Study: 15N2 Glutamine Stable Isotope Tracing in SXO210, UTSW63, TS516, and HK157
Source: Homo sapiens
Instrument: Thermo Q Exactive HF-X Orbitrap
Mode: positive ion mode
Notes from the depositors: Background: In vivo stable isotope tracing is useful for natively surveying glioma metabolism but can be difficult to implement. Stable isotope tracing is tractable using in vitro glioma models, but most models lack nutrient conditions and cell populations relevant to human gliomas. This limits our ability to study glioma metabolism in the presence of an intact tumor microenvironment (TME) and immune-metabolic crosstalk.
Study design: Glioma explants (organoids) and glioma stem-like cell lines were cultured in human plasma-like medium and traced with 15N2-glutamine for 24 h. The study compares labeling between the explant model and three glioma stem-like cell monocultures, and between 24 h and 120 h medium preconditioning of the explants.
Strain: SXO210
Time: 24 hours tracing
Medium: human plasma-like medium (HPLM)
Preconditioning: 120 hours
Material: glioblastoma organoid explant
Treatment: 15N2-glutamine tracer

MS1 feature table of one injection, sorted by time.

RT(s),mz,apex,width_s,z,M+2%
274,275.160,7.8e5,8,1,-
274,257.149,6.5e5,9,1,-
274,116.107,4.2e5,10,-,-
274,313.115,2.6e5,8,-,-
274,269.101,1.9e5,7,-,-
274,130.050,1.5e5,8,-,-
274,128.953,1.5e5,38,-,-
274,138.055,1.3e5,9,-,-
274,96.044,1.2e5,20,-,-
274,386.153,7.4e4,17,-,-
274,111.080,6.3e4,12,-,-
274,273.065,6.2e4,9,-,-
274,213.094,5.5e4,27,-,-
274,322.910,5.3e4,23,-,-
274,212.164,4.8e4,8,-,-
275,276.984,2.1e5,9,-,-
275,160.114,1.9e5,12,-,-
275,84.044,1.9e5,24,-,-
275,148.097,1.6e5,21,-,-
275,134.128,9.1e4,10,-,-
275,151.096,8.9e4,17,-,-
275,233.915,6.6e4,10,-,-
275,505.220,6.5e4,39,-,-
276,270.154,7.3e5,9,1,-
276,253.128,7.1e5,8,1,-
276,148.043,6.5e5,8,-,-
276,186.123,6.4e5,21,-,-
276,134.121,5.0e5,14,1,-
276,134.114,4.7e5,5,-,-
276,164.128,3.3e5,8,-,-
276,104.107,2.8e5,12,-,-
276,275.110,2.5e5,8,-,-
276,176.037,1.8e5,9,-,-
276,134.109,1.4e5,5,-,-
276,137.059,1.3e5,8,-,-
276,639.334,9.8e4,14,-,-
276,291.084,9.8e4,7,-,-
276,216.159,6.8e4,14,-,-
276,660.487,6.8e4,20,-,-
276,302.284,6.1e4,12,-,-
